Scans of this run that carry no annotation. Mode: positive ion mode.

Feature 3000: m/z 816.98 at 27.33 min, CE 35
strong (>30%): 437.90 439.85 441.81
medium (5-30%): 241.96 343.82 345.84 347.88 440.89 533.81 535.96

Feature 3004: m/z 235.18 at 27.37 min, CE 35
strong (>30%): 85.95
medium (5-30%): 86.95

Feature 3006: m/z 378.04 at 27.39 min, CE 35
strong (>30%): 309.87
medium (5-30%): 308.91 310.88
weak (<5%): 307.88

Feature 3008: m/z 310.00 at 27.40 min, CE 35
strong (>30%): 245.99 267.81 281.93
medium (5-30%): 201.84 203.92 243.92 244.96 246.99 280.91 282.86

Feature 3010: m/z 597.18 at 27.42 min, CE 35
strong (>30%): 458.96 524.97 560.96
medium (5-30%): 441.08 476.82 483.02 542.96 578.29 578.45 578.85

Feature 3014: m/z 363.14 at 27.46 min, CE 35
strong (>30%): 346.00
medium (5-30%): 346.99

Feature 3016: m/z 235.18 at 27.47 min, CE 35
strong (>30%): 85.96
weak (<5%): 87.03

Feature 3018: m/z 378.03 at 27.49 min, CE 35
strong (>30%): 309.90
medium (5-30%): 308.94 310.87
weak (<5%): 307.86

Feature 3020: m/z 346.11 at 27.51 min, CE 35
strong (>30%): 284.07 328.07
medium (5-30%): 139.90 164.95 165.86 265.99 302.01 325.83 325.98 329.03

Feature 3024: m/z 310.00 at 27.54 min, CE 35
strong (>30%): 245.95 267.82 281.92
medium (5-30%): 201.88 203.89 243.90 244.99 246.96 280.90 282.92

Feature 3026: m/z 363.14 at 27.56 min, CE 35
strong (>30%): 345.99
medium (5-30%): 346.96

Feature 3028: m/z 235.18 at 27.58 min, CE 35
strong (>30%): 85.94
medium (5-30%): 86.90

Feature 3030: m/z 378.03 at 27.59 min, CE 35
strong (>30%): 309.91
medium (5-30%): 308.92 310.86
weak (<5%): 307.95

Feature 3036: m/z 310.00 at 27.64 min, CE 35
strong (>30%): 244.04 245.96 267.83 281.90
medium (5-30%): 201.95 203.87 244.98 246.90 280.94 282.89

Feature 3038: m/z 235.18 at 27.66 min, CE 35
strong (>30%): 85.96
weak (<5%): 86.99

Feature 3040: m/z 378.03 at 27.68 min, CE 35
strong (>30%): 309.86
medium (5-30%): 308.85 310.83
weak (<5%): 307.91

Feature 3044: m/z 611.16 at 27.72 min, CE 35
strong (>30%): 397.14 448.09 448.97
medium (5-30%): 195.01 287.02 368.14 398.18 436.10 449.96 577.18

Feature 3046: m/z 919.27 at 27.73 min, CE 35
strong (>30%): 286.95 432.97 594.91 756.89
medium (5-30%): 448.99
weak (<5%): 329.08 741.01 741.17 741.43 852.09

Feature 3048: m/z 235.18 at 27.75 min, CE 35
strong (>30%): 85.97
medium (5-30%): 86.96

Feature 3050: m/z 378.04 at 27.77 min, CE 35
strong (>30%): 309.90
medium (5-30%): 308.91 310.86
weak (<5%): 307.95

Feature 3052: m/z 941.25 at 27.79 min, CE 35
strong (>30%): 633.10
medium (5-30%): 347.02 617.05 634.05
weak (<5%): 347.93 634.93 635.12

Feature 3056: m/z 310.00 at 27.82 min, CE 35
strong (>30%): 203.86 243.99 245.95 267.83 281.88
medium (5-30%): 176.87 244.99 246.86 280.87 282.94

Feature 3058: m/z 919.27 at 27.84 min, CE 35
strong (>30%): 287.01 432.87 594.88 756.82
medium (5-30%): 449.02
weak (<5%): 329.00 541.76 610.95 741.21 899.12

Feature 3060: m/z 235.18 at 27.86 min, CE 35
strong (>30%): 85.97
medium (5-30%): 86.95

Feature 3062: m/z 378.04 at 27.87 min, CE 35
strong (>30%): 309.89
medium (5-30%): 308.87 310.86
weak (<5%): 307.79 308.00

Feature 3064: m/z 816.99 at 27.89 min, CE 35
strong (>30%): 437.83 439.81 441.88
medium (5-30%): 241.84 343.79 345.89 438.90 440.81 533.84 618.97

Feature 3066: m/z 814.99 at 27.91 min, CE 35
strong (>30%): 437.90 439.82
medium (5-30%): 241.96 343.82 345.89 438.87 440.85 441.89 457.57 533.90

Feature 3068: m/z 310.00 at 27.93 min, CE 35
strong (>30%): 243.96 245.94 267.82 281.92
medium (5-30%): 203.87 244.91 246.91 280.82 281.00 282.96

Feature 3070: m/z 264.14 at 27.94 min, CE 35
strong (>30%): 101.97
weak (<5%): 102.95

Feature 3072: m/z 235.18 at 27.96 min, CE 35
strong (>30%): 85.96
weak (<5%): 86.96

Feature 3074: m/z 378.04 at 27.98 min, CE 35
strong (>30%): 309.89
medium (5-30%): 308.92 310.84
weak (<5%): 307.92

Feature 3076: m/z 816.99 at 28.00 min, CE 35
strong (>30%): 437.96 439.91 441.87
medium (5-30%): 242.00 343.86 345.88 438.90 440.90 533.86 534.08

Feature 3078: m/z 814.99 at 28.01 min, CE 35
strong (>30%): 437.91 439.85
medium (5-30%): 271.01 343.85 345.74 345.94 416.92 438.85 441.84 533.91

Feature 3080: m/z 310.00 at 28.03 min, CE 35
strong (>30%): 243.92 246.07 267.90 281.92
medium (5-30%): 201.92 203.91 209.05 245.00 246.99 282.88

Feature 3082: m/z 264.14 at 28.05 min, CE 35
strong (>30%): 101.97

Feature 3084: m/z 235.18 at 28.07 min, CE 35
strong (>30%): 85.96
medium (5-30%): 86.96

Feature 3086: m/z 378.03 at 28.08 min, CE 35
strong (>30%): 309.87
medium (5-30%): 308.91 310.87
weak (<5%): 307.94

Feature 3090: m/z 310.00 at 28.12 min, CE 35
strong (>30%): 245.99 267.84 281.91
medium (5-30%): 201.87 203.92 243.95 244.99 246.96 280.92 282.90

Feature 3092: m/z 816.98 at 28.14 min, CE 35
strong (>30%): 437.90 439.87 441.90
medium (5-30%): 241.92 343.89 345.83 438.91 440.86 533.84 535.90

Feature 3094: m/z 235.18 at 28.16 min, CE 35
strong (>30%): 85.96
medium (5-30%): 86.95

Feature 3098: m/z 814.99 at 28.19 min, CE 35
strong (>30%): 437.90 439.90
medium (5-30%): 343.87 345.81 438.89 440.73 441.85 531.82 532.04 534.04

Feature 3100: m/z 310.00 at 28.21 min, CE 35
strong (>30%): 243.99 245.95 267.83 281.93
medium (5-30%): 203.90 209.03 244.99 246.92 280.95 282.98

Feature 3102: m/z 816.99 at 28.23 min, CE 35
strong (>30%): 437.85 439.83 441.74 441.93
medium (5-30%): 343.86 345.87 438.85 440.83 457.46 533.83

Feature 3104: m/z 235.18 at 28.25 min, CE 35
strong (>30%): 85.97
medium (5-30%): 86.95

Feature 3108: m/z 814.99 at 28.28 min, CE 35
strong (>30%): 437.90 439.88 441.88
medium (5-30%): 241.96 270.90 343.89 345.92 416.90 438.95 533.89

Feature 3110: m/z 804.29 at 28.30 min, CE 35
strong (>30%): 323.06 341.08 379.01 558.66 559.08 570.94 571.18 589.00 606.74
medium (5-30%): 311.05

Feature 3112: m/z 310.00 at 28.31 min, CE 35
strong (>30%): 243.95 245.93 267.83 281.82
medium (5-30%): 201.87 203.91 244.99 246.95 280.88 282.91

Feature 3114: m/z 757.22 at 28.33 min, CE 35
strong (>30%): 594.94
medium (5-30%): 287.00 432.88 448.96
weak (<5%): 595.93 610.87

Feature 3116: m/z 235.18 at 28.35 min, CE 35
strong (>30%): 85.95
weak (<5%): 86.96

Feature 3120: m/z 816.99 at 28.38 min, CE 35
strong (>30%): 437.82 439.91 441.91
medium (5-30%): 343.88 345.96 347.88 438.86 440.90 443.77 533.84

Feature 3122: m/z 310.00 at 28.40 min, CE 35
strong (>30%): 245.98 267.83 281.89
medium (5-30%): 201.87 203.90 244.00 244.95 246.95 282.83 282.98

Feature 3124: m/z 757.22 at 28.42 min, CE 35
strong (>30%): 594.94
medium (5-30%): 286.99 432.91 449.04 595.84
weak (<5%): 610.82

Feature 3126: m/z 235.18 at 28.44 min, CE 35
strong (>30%): 85.96
medium (5-30%): 86.92
weak (<5%): 213.94

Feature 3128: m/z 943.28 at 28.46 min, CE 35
strong (>30%): 511.04
medium (5-30%): 286.99 313.08 331.08 349.02 512.06
weak (<5%): 391.04 432.95 493.11

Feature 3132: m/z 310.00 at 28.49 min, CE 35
strong (>30%): 244.00 245.98 267.87 281.90
medium (5-30%): 176.86 201.99 203.86 244.97 246.95 282.87

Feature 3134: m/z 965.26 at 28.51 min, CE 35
strong (>30%): 533.12 819.05 820.11
medium (5-30%): 442.10 534.06 728.02 821.18 874.09
weak (<5%): 443.13 874.90

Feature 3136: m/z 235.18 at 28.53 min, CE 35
strong (>30%): 85.92
medium (5-30%): 86.93

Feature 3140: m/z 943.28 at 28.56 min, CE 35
strong (>30%): 511.05
medium (5-30%): 287.02 312.96 349.00 512.02
weak (<5%): 331.04 350.09 390.99 432.97

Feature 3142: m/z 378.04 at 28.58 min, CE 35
strong (>30%): 309.90
medium (5-30%): 308.92 310.83
weak (<5%): 307.92

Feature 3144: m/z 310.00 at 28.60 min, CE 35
strong (>30%): 243.99 245.99 267.89 281.90
medium (5-30%): 201.88 203.95 244.99 246.95 280.95 282.92

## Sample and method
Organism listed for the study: Lotus japonicus
Acquired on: LTQ-FT (Thermo Fisher Scientific)
Sample: ecotype: MG-20; tissue: leaf; organism: Lotus japonicus
Project: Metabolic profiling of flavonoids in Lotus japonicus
